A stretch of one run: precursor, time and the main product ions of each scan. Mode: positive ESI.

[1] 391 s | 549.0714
dominant (above 60% of base peak): m/z 175.132,108.082,117.087
major (25-60%): m/z 87.041,137.104,233.173,291.215,101.092
minor (5-25%): m/z 157.122,115.069

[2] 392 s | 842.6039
dominant (above 60% of base peak): m/z 842.605
major (25-60%): m/z 841.094,447.294
minor (5-25%): m/z 621.422,679.455,186.119,233.175,737.495,117.089,563.379

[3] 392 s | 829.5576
dominant (above 60% of base peak): m/z 829.558
major (25-60%): m/z 186.123,215.143,175.132,505.335,447.292,273.186,244.166,389.251,621.415

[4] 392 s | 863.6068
dominant (above 60% of base peak): m/z 233.171,302.208,175.132,244.165,186.122,117.088,447.296,505.345,563.374,360.244

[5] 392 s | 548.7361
dominant (above 60% of base peak): m/z 117.088,108.081,137.104
major (25-60%): m/z 115.070,175.132,87.039,157.119,233.174
minor (5-25%): m/z 166.125,99.077

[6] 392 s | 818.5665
dominant (above 60% of base peak): m/z 175.131,117.088,233.173
major (25-60%): m/z 291.217,166.126,262.194,115.072,108.082,137.105,204.152

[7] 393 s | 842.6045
dominant (above 60% of base peak): m/z 842.604
minor (5-25%): m/z 679.459,841.098,621.422,505.333,563.380,175.132,795.548,447.297,117.087

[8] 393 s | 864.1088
dominant (above 60% of base peak): m/z 273.186,331.231,175.132,302.207,117.087,244.165,186.123,447.296,215.143,389.272

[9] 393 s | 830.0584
dominant (above 60% of base peak): m/z 830.059,186.122
major (25-60%): m/z 244.165,117.087,273.187,215.144,563.377,175.131,679.461,447.293

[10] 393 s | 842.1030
dominant (above 60% of base peak): m/z 842.100
minor (5-25%): m/z 679.458,447.297,186.123,505.336,175.131,563.386,737.503,331.221,233.174

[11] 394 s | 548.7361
dominant (above 60% of base peak): m/z 108.082,117.087,175.132
major (25-60%): m/z 137.102,115.074
minor (5-25%): m/z 233.178,157.115,291.218,166.126,118.090

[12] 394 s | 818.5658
dominant (above 60% of base peak): m/z 233.174,175.131,117.087
major (25-60%): m/z 108.082,137.104,166.126,291.217,204.152,262.195,157.120

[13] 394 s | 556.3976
dominant (above 60% of base peak): m/z 108.082,117.088,553.446
major (25-60%): m/z 166.126,175.131,554.449,195.147,137.105,215.146,115.072

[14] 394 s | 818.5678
dominant (above 60% of base peak): m/z 175.131,233.174,117.087,204.153,137.104
major (25-60%): m/z 291.216,108.081,262.195,99.075,115.072

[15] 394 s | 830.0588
dominant (above 60% of base peak): m/z 830.058,244.166,215.145,186.123,117.087,175.131
major (25-60%): m/z 505.336,273.186,737.502,302.207

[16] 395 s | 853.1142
dominant (above 60% of base peak): m/z 175.130,117.088,233.175
major (25-60%): m/z 291.220,851.566,108.083,850.570,157.121,99.076,137.104

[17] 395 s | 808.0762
dominant (above 60% of base peak): m/z 117.088,175.130
major (25-60%): m/z 108.082,233.175,87.037,204.151,99.075,166.127,137.105,157.117

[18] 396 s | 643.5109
dominant (above 60% of base peak): m/z 643.512
minor (5-25%): m/z 641.494
trace (below 5%): m/z 295.188,640.465,309.279,117.086,326.199,641.406,131.085,640.369

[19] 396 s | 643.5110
dominant (above 60% of base peak): m/z 643.512
minor (5-25%): m/z 641.496
trace (below 5%): m/z 325.199,326.202,337.108,640.374,187.144,351.047,377.103,283.260

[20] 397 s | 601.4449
dominant (above 60% of base peak): m/z 601.441,411.363
major (25-60%): m/z 317.171
minor (5-25%): m/z 412.367,598.487,317.205,319.192,599.478,365.134,599.433

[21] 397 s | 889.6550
dominant (above 60% of base peak): m/z 889.657
minor (5-25%): m/z 117.087,845.069,159.140,195.149,233.178,349.258,887.650,215.139,429.090

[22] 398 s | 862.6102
dominant (above 60% of base peak): m/z 117.087,244.166,737.504,175.130
major (25-60%): m/z 115.073,505.337,859.082,302.208,186.124,447.297

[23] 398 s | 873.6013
dominant (above 60% of base peak): m/z 873.599
minor (5-25%): m/z 871.618,872.088,871.128,234.176,387.248
trace (below 5%): m/z 244.164,794.016,679.479,737.510

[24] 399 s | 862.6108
dominant (above 60% of base peak): m/z 859.080,273.183,858.575,186.123,215.146,117.088,302.204
major (25-60%): m/z 244.163,175.130,360.247

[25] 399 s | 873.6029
dominant (above 60% of base peak): m/z 873.600
minor (5-25%): m/z 871.624,871.122
trace (below 5%): m/z 101.092,273.188,870.614,215.144,99.074,233.173,244.167

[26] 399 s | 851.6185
dominant (above 60% of base peak): m/z 233.173,175.130,108.082,99.077,115.071
major (25-60%): m/z 117.089,291.217,204.154,320.240,137.104

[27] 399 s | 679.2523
dominant (above 60% of base peak): m/z 365.135
major (25-60%): m/z 337.106,366.142
minor (5-25%): m/z 338.108,367.140,677.462,117.086

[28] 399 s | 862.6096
dominant (above 60% of base peak): m/z 859.080,215.143,273.187,244.166,858.579,859.583
major (25-60%): m/z 175.131,117.088,186.123,302.208

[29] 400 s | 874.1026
dominant (above 60% of base peak): m/z 874.102,872.593
minor (5-25%): m/z 871.115,117.087,871.637
trace (below 5%): m/z 621.409,872.083,872.115,870.626,871.583

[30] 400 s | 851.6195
dominant (above 60% of base peak): m/z 233.175,117.087,175.131
major (25-60%): m/z 262.197,137.104,108.081,291.215,115.071,166.126,101.091

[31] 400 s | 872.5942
dominant (above 60% of base peak): m/z 872.592
minor (5-25%): m/z 117.087,99.076,175.133,870.118,157.121,101.091,215.144,869.628,244.162

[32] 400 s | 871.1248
dominant (above 60% of base peak): m/z 871.124,227.198
major (25-60%): m/z 117.085,175.131,215.147,737.500,563.384,447.287,233.177,108.085

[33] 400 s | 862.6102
dominant (above 60% of base peak): m/z 859.078
major (25-60%): m/z 858.579,273.190,117.088,244.167,215.145,859.583,186.123,157.120,175.130

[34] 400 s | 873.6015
dominant (above 60% of base peak): m/z 873.599
minor (5-25%): m/z 871.632,871.128
trace (below 5%): m/z 870.618,870.117,447.291,215.147,117.088,795.548,853.583

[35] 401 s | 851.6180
dominant (above 60% of base peak): m/z 175.132,233.175,117.087
major (25-60%): m/z 291.220,108.081,137.105,166.125,157.120,115.071,99.076

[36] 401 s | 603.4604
dominant (above 60% of base peak): m/z 603.460,319.186
minor (5-25%): m/z 601.442,601.475,320.191,600.433,123.076,365.132,601.535
trace (below 5%): m/z 155.859

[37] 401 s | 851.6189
dominant (above 60% of base peak): m/z 233.174,175.131
major (25-60%): m/z 117.087,204.153,291.217,262.195,115.072,137.104,157.120,108.081

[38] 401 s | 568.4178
dominant (above 60% of base peak): m/z 117.088,108.082
major (25-60%): m/z 175.130,137.103,87.039
minor (5-25%): m/z 115.069,233.179,166.125,195.149,101.091

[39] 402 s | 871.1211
dominant (above 60% of base peak): m/z 871.122
major (25-60%): m/z 679.459,737.503,175.133
minor (5-25%): m/z 563.380,99.076,505.333,244.168,447.310,186.120

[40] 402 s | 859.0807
dominant (above 60% of base peak): m/z 859.077
major (25-60%): m/z 186.122,117.087,175.132,302.208,215.145,737.500,505.333,621.420,447.296

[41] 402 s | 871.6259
dominant (above 60% of base peak): m/z 871.623
major (25-60%): m/z 870.108,157.120,175.132,679.457,389.252,273.186,737.502,447.290,186.120

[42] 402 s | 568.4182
dominant (above 60% of base peak): m/z 117.088,108.083,175.130
major (25-60%): m/z 233.173,137.106
minor (5-25%): m/z 176.132,87.039,166.123,115.070,157.121

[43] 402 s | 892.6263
dominant (above 60% of base peak): m/z 889.656,890.659
major (25-60%): m/z 233.175,273.187,175.131,505.334,302.210,563.378,621.415,679.455

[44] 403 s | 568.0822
dominant (above 60% of base peak): m/z 117.087,175.131,108.082
major (25-60%): m/z 137.103,166.127,99.076,115.071,87.039,233.173
minor (5-25%): m/z 411.359

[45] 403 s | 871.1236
dominant (above 60% of base peak): m/z 871.125
minor (5-25%): m/z 505.331,175.130,621.424,563.374,795.543,737.500,447.296,679.463,853.576

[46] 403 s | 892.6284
dominant (above 60% of base peak): m/z 889.662,273.186,331.225,186.124,890.668,447.297,302.209,679.460
major (25-60%): m/z 360.247,244.165

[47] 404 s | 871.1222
dominant (above 60% of base peak): m/z 871.126
minor (5-25%): m/z 505.336,621.416,563.381,175.133,679.461,737.503,447.294,186.122,117.090

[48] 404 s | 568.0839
dominant (above 60% of base peak): m/z 411.361,108.082,117.087,137.104
major (25-60%): m/z 175.130,233.174
minor (5-25%): m/z 87.038,166.128,115.070,367.265

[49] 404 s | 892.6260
dominant (above 60% of base peak): m/z 889.654
major (25-60%): m/z 302.206,215.144,890.652,447.299,563.379,737.504,117.087,244.164,621.420

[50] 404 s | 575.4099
dominant (above 60% of base peak): m/z 412.369,108.081
major (25-60%): m/z 137.104,117.086,575.412,166.125,411.363,175.131,505.331,244.165

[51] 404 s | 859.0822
dominant (above 60% of base peak): m/z 859.078,244.166,273.186,186.124,215.143
major (25-60%): m/z 175.131,302.209,117.087,447.296,563.379

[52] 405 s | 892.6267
dominant (above 60% of base peak): m/z 302.206,889.658,244.165,233.174,273.188
major (25-60%): m/z 117.088,215.144,737.513,563.383,186.121

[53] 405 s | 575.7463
dominant (above 60% of base peak): m/z 137.104,117.087,412.365,108.081
major (25-60%): m/z 166.125,99.076,175.132,413.372,273.186,389.244

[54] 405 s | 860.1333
dominant (above 60% of base peak): m/z 858.578,273.187,215.145,244.167,186.123,302.207,175.131
major (25-60%): m/z 447.296,621.419,563.376

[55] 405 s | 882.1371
dominant (above 60% of base peak): m/z 117.086,233.177,880.585
major (25-60%): m/z 175.132,291.213,349.260,879.576,157.119,99.076,217.102

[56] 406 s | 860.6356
dominant (above 60% of base peak): m/z 244.166,273.188,186.123,215.145,302.208,175.131
major (25-60%): m/z 859.079,858.578,117.087,447.295

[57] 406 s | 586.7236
dominant (above 60% of base peak): m/z 193.771,213.123,261.133,174.072,175.131
major (25-60%): m/z 319.178,357.705,558.018,262.132,290.154

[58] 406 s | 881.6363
dominant (above 60% of base peak): m/z 117.088,233.177,175.133,291.217
major (25-60%): m/z 101.092,217.104,137.105,115.071,879.581,157.121

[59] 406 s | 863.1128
dominant (above 60% of base peak): m/z 273.187,186.123,244.165,302.208,215.143,117.087,175.132
major (25-60%): m/z 679.459,563.376,621.419

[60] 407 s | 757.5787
dominant (above 60% of base peak): m/z 757.581
minor (5-25%): m/z 175.132,438.289,157.118
trace (below 5%): m/z 753.601,755.562,554.373,495.329,525.850,389.252

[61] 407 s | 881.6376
dominant (above 60% of base peak): m/z 233.173,175.131,117.087
major (25-60%): m/z 217.106,879.576,291.219,115.071,880.086
minor (5-25%): m/z 320.238,713.401

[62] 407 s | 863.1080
dominant (above 60% of base peak): m/z 273.188,244.165,117.087,186.122,215.144,302.208,679.461,175.131
major (25-60%): m/z 563.378,447.296

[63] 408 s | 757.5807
dominant (above 60% of base peak): m/z 757.582
minor (5-25%): m/z 244.165,467.310,438.286,475.307
trace (below 5%): m/z 467.820,753.598,496.831,755.599,273.191

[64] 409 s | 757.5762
dominant (above 60% of base peak): m/z 757.580
minor (5-25%): m/z 175.132,525.353,467.312,409.271,99.077,115.073,755.549,306.206,755.588

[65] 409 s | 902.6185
dominant (above 60% of base peak): m/z 902.620
minor (5-25%): m/z 900.149,900.624,108.086,302.209,99.077,899.137
trace (below 5%): m/z 899.678,115.074,175.130

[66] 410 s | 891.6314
dominant (above 60% of base peak): m/z 888.101
major (25-60%): m/z 888.597,175.130,887.605,244.166,302.205,115.071,273.188,215.141,186.122

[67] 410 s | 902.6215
dominant (above 60% of base peak): m/z 902.622
minor (5-25%): m/z 900.622
trace (below 5%): m/z 901.114,621.420,899.713,900.163,157.124,302.205,217.177,445.281

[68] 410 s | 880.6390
dominant (above 60% of base peak): m/z 175.130,233.173
major (25-60%): m/z 157.118,117.088,291.218,137.103
minor (5-25%): m/z 115.072,101.092,87.038,262.194

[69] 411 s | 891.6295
dominant (above 60% of base peak): m/z 888.100,887.600
major (25-60%): m/z 888.603,273.185,175.132,215.142,889.105,302.204
minor (5-25%): m/z 233.173,157.120

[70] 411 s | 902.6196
dominant (above 60% of base peak): m/z 902.620
minor (5-25%): m/z 900.652,900.141,899.635
trace (below 5%): m/z 900.593,679.459,175.129,273.184,99.078,117.085

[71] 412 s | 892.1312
dominant (above 60% of base peak): m/z 888.100,888.602,244.166,186.122
major (25-60%): m/z 117.087,175.131,302.208,233.176,101.092,157.120

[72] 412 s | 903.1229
dominant (above 60% of base peak): m/z 903.124
major (25-60%): m/z 901.616
minor (5-25%): m/z 900.645,900.141
trace (below 5%): m/z 186.119,901.144,737.496,563.382,899.621,273.186

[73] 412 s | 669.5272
dominant (above 60% of base peak): m/z 669.526
minor (5-25%): m/z 365.139,325.201
trace (below 5%): m/z 667.498,311.297,97.060,366.133,666.569,210.064,653.632

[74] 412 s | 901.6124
dominant (above 60% of base peak): m/z 901.615
minor (5-25%): m/z 563.381,157.120,679.459,186.124,899.130,447.292,215.141
trace (below 5%): m/z 899.661,233.177

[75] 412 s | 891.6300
dominant (above 60% of base peak): m/z 888.100
major (25-60%): m/z 887.597,888.604,244.167,273.187,175.131,117.087,302.208,389.252,447.297

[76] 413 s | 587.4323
dominant (above 60% of base peak): m/z 117.086,175.131
major (25-60%): m/z 233.175,108.082,137.103
minor (5-25%): m/z 87.039,558.017,157.121,115.071,204.154

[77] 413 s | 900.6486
dominant (above 60% of base peak): m/z 900.643
major (25-60%): m/z 899.135,679.457,563.379
minor (5-25%): m/z 157.103,389.258,795.541,244.164,505.334,175.131

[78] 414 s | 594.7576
dominant (above 60% of base peak): m/z 175.129,108.080,186.124,117.089
major (25-60%): m/z 233.175,166.125,447.294,206.140,99.076,389.252

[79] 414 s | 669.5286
dominant (above 60% of base peak): m/z 669.528
minor (5-25%): m/z 325.195
trace (below 5%): m/z 365.127,667.497,159.138,257.143,366.142,118.089,386.793,667.007

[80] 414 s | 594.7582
dominant (above 60% of base peak): m/z 108.082,117.087,175.131
major (25-60%): m/z 137.104,166.125,195.802,195.148,115.072,233.172,215.148

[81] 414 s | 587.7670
dominant (above 60% of base peak): m/z 108.082,117.088,175.133
major (25-60%): m/z 233.174,115.071,157.118,137.103,166.126,99.077
minor (5-25%): m/z 87.036

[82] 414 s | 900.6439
dominant (above 60% of base peak): m/z 900.646
major (25-60%): m/z 679.457,186.122,447.294,795.543,563.376,505.336,899.143,737.508,233.176

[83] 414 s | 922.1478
dominant (above 60% of base peak): m/z 302.208,273.187,244.166,117.088,175.130,447.293,737.497,186.125
major (25-60%): m/z 215.145,233.175

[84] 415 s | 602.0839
dominant (above 60% of base peak): m/z 227.199
major (25-60%): m/z 505.331,215.149,319.188
minor (5-25%): m/z 267.181,389.253,438.789,247.832,409.264,467.809

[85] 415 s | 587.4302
dominant (above 60% of base peak): m/z 108.081,117.087
major (25-60%): m/z 175.131,233.174,137.104,166.126,115.071
minor (5-25%): m/z 157.120,87.040,204.153

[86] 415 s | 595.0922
dominant (above 60% of base peak): m/z 175.129,108.081,117.088,233.177,99.077
major (25-60%): m/z 166.129,137.105,215.143,447.290,195.151

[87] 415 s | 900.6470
dominant (above 60% of base peak): m/z 900.642
major (25-60%): m/z 447.293,563.373,621.413,186.123,795.540
minor (5-25%): m/z 505.337,679.463,853.579,737.496

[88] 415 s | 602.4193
dominant (above 60% of base peak): m/z 227.200
major (25-60%): m/z 186.122,319.190,247.826,117.088,447.295,175.132,273.190,438.791
minor (5-25%): m/z 409.268

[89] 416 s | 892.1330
dominant (above 60% of base peak): m/z 273.186,215.144,244.165,186.122,117.087,302.209,175.131
major (25-60%): m/z 679.461,447.294,621.418

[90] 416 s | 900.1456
dominant (above 60% of base peak): m/z 900.146
major (25-60%): m/z 795.541,505.336
minor (5-25%): m/z 621.421,679.457,737.502,186.126,389.253,796.549,853.585

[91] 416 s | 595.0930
dominant (above 60% of base peak): m/z 137.105,175.132,233.175,117.087,389.253,108.082,195.146,215.148
major (25-60%): m/z 166.130,505.337

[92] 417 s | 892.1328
dominant (above 60% of base peak): m/z 186.122,273.186,302.207,244.165,215.144,117.087,175.131,621.418
major (25-60%): m/z 233.174,679.461

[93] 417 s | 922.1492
dominant (above 60% of base peak): m/z 175.132,273.188
major (25-60%): m/z 215.144,117.087,302.208,244.165,331.228,891.636,679.459,233.175

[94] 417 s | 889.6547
dominant (above 60% of base peak): m/z 273.187,244.165,117.087,302.207,186.123,175.131,679.461,215.144
major (25-60%): m/z 737.504,505.336

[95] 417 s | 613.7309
dominant (above 60% of base peak): m/z 613.735,611.483
major (25-60%): m/z 610.081,563.381,610.411
minor (5-25%): m/z 117.086,174.070,99.078,291.150,290.158

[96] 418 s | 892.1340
dominant (above 60% of base peak): m/z 186.122,273.187,302.208,244.166,215.144,175.132,117.088,737.501,621.419,233.174

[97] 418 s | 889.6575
dominant (above 60% of base peak): m/z 186.122,273.186,175.131,244.166,117.088,302.207,447.294,215.144,389.253,563.379

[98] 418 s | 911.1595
dominant (above 60% of base peak): m/z 233.173,909.604,175.132,117.088,108.082,909.099,291.216
major (25-60%): m/z 349.262,262.199,204.154

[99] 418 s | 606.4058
dominant (above 60% of base peak): m/z 227.200
major (25-60%): m/z 319.185,155.076,233.108,194.105
minor (5-25%): m/z 213.121,175.133,365.139,603.458,174.069

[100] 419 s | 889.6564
dominant (above 60% of base peak): m/z 244.165,273.187,186.123,117.087,215.145,302.207,679.459,737.502,447.298,563.379

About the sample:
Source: Homo sapiens
Instrument: maXis
Clinical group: healthy
Material: skin
Title: DrugMetabolism
Tags: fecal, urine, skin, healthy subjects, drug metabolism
